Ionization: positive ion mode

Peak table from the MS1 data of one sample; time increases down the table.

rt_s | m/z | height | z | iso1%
673 | 158.005 | 1.6e1 | - | -
674 | 532.342 | 7.1e0 | - | -
674 | 278.901 | 4.1e0 | - | -
674 | 113.016 | 1.3e1 | - | -
675 | 353.269 | 3.5e1 | - | -
675 | 559.173 | 2.2e1 | - | -
676 | 130.006 | 8.1e0 | - | -
676 | 140.958 | 4.4e0 | - | -
676 | 334.253 | 3.5e1 | - | -
676 | 110.527 | 9.3e0 | - | -
676 | 102.506 | 5.1e0 | - | -
677 | 488.246 | 4.1e1 | - | -
677 | 259.211 | 1.6e1 | - | -
678 | 128.953 | 3.0e1 | - | -
678 | 144.979 | 8.1e0 | - | -
678 | 559.186 | 2.2e1 | - | -
678 | 281.088 | 8.1e0 | - | -
679 | 558.166 | 2.6e1 | - | -
679 | 102.088 | 6.1e0 | - | -
679 | 101.011 | 6.1e0 | - | -
679 | 102.129 | 4.5e0 | - | -
679 | 527.243 | 2.9e1 | - | -
679 | 111.982 | 1.5e1 | - | -
680 | 111.521 | 2.4e1 | - | -
680 | 171.993 | 7.1e0 | - | -
680 | 114.014 | 5.1e0 | - | -
681 | 241.888 | 1.9e1 | - | -
681 | 169.982 | 1.5e1 | - | -
681 | 601.262 | 6.1e0 | - | -
681 | 159.968 | 1.2e1 | - | -
682 | 112.959 | 9.1e0 | - | -
682 | 637.216 | 1.5e1 | - | -
682 | 471.151 | 1.0e1 | - | -
683 | 184.984 | 2.7e1 | - | -
683 | 184.989 | 3.1e1 | - | -
683 | 460.274 | 1.0e1 | - | -
683 | 101.508 | 9.1e0 | - | -
684 | 142.988 | 7.9e0 | - | -
684 | 636.199 | 1.3e1 | - | -
684 | 542.308 | 1.1e1 | - | -
684 | 149.033 | 5.1e0 | - | -
685 | 141.961 | 4.0e1 | - | -
685 | 412.219 | 1.5e1 | - | -
685 | 145.954 | 1.2e1 | - | -
685 | 633.200 | 3.5e1 | - | -
686 | 113.016 | 1.8e1 | - | -
686 | 635.214 | 3.6e1 | - | -
686 | 452.243 | 3.2e1 | - | -
686 | 139.989 | 2.6e1 | - | -
686 | 564.197 | 5.1e0 | - | -
687 | 130.970 | 2.9e1 | - | -
687 | 288.639 | 1.8e1 | - | -
687 | 507.263 | 1.7e1 | - | -
687 | 112.520 | 1.3e1 | - | -
687 | 259.203 | 1.2e1 | - | -
687 | 101.071 | 1.0e1 | - | -
688 | 261.225 | 2.4e1 | - | -
688 | 505.253 | 1.9e1 | - | -
688 | 559.179 | 1.5e1 | - | -
689 | 100.015 | 1.1e1 | - | -
690 | 140.993 | 2.4e1 | - | -
690 | 137.967 | 7.1e0 | - | -
690 | 114.968 | 5.1e0 | - | -
691 | 471.152 | 6.1e0 | - | -
692 | 337.277 | 3.0e1 | - | -
692 | 223.994 | 1.1e1 | - | -
692 | 102.013 | 4.3e0 | - | -
692 | 597.296 | 1.8e1 | - | -
692 | 158.007 | 1.5e1 | - | -
692 | 568.241 | 1.1e1 | - | -
692 | 407.178 | 5.1e0 | - | -
693 | 354.282 | 3.0e1 | - | -
693 | 145.956 | 1.6e1 | - | -
693 | 558.167 | 1.5e1 | - | -
693 | 333.246 | 3.8e1 | - | -
693 | 143.963 | 3.1e1 | - | -
693 | 101.073 | 1.0e1 | - | -
694 | 259.205 | 1.4e1 | - | -
694 | 110.519 | 5.1e0 | - | -
694 | 140.953 | 8.1e0 | - | -
694 | 124.963 | 5.1e0 | - | -
695 | 186.958 | 3.5e1 | - | -
695 | 154.989 | 2.0e1 | - | -
695 | 111.981 | 1.0e1 | - | -
695 | 142.994 | 9.1e0 | - | -
695 | 114.016 | 4.9e0 | - | -
695 | 202.959 | 4.1e0 | - | -
696 | 141.960 | 4.0e1 | - | -
696 | 110.019 | 3.6e1 | - | -
696 | 113.015 | 1.8e1 | - | -
697 | 577.213 | 5.1e0 | - | -
697 | 527.245 | 2.0e1 | - | -
698 | 138.976 | 6.1e0 | - | -
698 | 460.271 | 7.1e0 | - | -
699 | 154.984 | 1.9e1 | - | -
699 | 101.071 | 1.6e1 | - | -
699 | 313.914 | 8.7e0 | - | -
699 | 169.979 | 6.4e0 | - | -
699 | 507.281 | 2.4e1 | - | -
699 | 143.958 | 2.4e1 | - | -
699 | 633.189 | 1.0e1 | - | -
699 | 125.968 | 8.1e0 | - | -
700 | 243.885 | 1.1e1 | - | -
700 | 117.960 | 8.1e0 | - | -
700 | 109.019 | 4.1e0 | - | -
700 | 489.258 | 2.9e1 | - | -
701 | 128.954 | 2.7e1 | - | -
701 | 112.515 | 1.9e1 | - | -
701 | 130.969 | 2.0e1 | - | -
701 | 412.216 | 1.1e1 | - | -
701 | 165.988 | 1.0e1 | - | -
702 | 113.019 | 1.9e1 | - | -
702 | 100.012 | 1.4e1 | - | -
702 | 156.987 | 1.1e1 | - | -
702 | 112.518 | 2.3e1 | - | -
702 | 280.239 | 1.1e1 | - | -
702 | 102.512 | 5.1e0 | - | -
703 | 471.254 | 1.2e1 | - | -
703 | 101.079 | 1.2e1 | - | -
703 | 256.923 | 6.1e0 | - | -
703 | 149.950 | 6.2e0 | - | -
704 | 141.962 | 4.2e1 | - | -
704 | 489.267 | 2.6e1 | - | -
704 | 143.963 | 2.8e1 | - | -
704 | 236.945 | 4.1e0 | - | -
705 | 101.014 | 7.1e0 | - | -
705 | 169.977 | 1.1e1 | - | -
705 | 153.959 | 4.6e0 | - | -
706 | 111.983 | 1.3e1 | - | -
706 | 284.919 | 8.6e0 | - | -
706 | 178.983 | 4.1e0 | - | -
706 | 537.308 | 1.9e1 | - | -
706 | 497.337 | 1.6e1 | - | -
706 | 158.001 | 1.3e1 | - | -
706 | 117.957 | 1.0e1 | - | -
706 | 580.277 | 7.1e0 | - | -
707 | 532.350 | 1.1e1 | - | -
707 | 116.972 | 4.1e0 | - | -
707 | 101.510 | 1.0e1 | - | -
707 | 110.527 | 4.6e0 | - | -
707 | 130.018 | 4.1e0 | - | -
707 | 109.027 | 4.1e0 | - | -
708 | 186.969 | 3.6e1 | - | -
708 | 143.958 | 2.9e1 | - | -
708 | 337.274 | 2.1e1 | - | -
708 | 313.905 | 5.1e0 | - | -
709 | 182.978 | 2.9e1 | - | -
709 | 111.117 | 4.1e0 | - | -
709 | 188.968 | 6.1e0 | - | -
709 | 102.013 | 3.0e0 | - | -
710 | 279.231 | 3.0e1 | - | -
710 | 112.954 | 9.2e0 | - | -
710 | 336.257 | 9.1e0 | - | -
710 | 124.958 | 4.1e0 | - | -
710 | 498.743 | 3.0e0 | - | -
711 | 522.287 | 2.2e1 | - | -
711 | 117.966 | 1.3e1 | - | -
711 | 112.521 | 1.5e1 | - | -
711 | 102.133 | 5.1e0 | - | -
712 | 113.014 | 2.0e1 | - | -
712 | 542.434 | 1.2e1 | - | -
712 | 101.011 | 6.1e0 | - | -
712 | 112.359 | 3.0e0 | - | -
713 | 142.992 | 9.9e0 | - | -
713 | 577.387 | 8.1e0 | - | -
713 | 155.968 | 7.1e0 | - | -
713 | 114.074 | 3.0e0 | - | -
714 | 139.987 | 3.8e1 | - | -
714 | 154.986 | 2.1e1 | - | -
714 | 140.470 | 3.0e0 | - | -
714 | 186.960 | 3.4e1 | - | -
715 | 433.232 | 1.2e1 | - | -
715 | 454.374 | 3.6e1 | - | -
715 | 102.012 | 3.0e0 | - | -
716 | 279.234 | 3.0e1 | - | -
716 | 468.378 | 1.9e1 | - | -
716 | 100.958 | 6.1e0 | - | -
716 | 143.962 | 3.9e1 | - | -
716 | 112.522 | 1.5e1 | - | -
716 | 446.325 | 1.0e1 | - | -
716 | 125.971 | 9.1e0 | - | -
716 | 110.520 | 7.1e0 | - | -
717 | 512.411 | 1.0e1 | - | -
717 | 102.508 | 5.1e0 | - | -
717 | 146.978 | 4.1e0 | - | -
717 | 110.966 | 3.0e0 | - | -
718 | 650.227 | 6.1e0 | - | -
718 | 111.888 | 3.0e0 | - | -
718 | 579.290 | 2.7e1 | - | -
718 | 415.315 | 2.3e1 | - | -
718 | 113.018 | 1.8e1 | - | -
719 | 117.959 | 1.0e1 | - | -
719 | 506.727 | 3.0e0 | - | -
719 | 130.972 | 1.6e1 | - | -
719 | 100.013 | 1.3e1 | - | -
719 | 264.904 | 3.0e0 | - | -
720 | 101.072 | 1.1e1 | - | -
720 | 416.314 | 6.1e0 | - | -
721 | 352.312 | 1.0e1 | - | -
721 | 130.010 | 8.3e0 | - | -
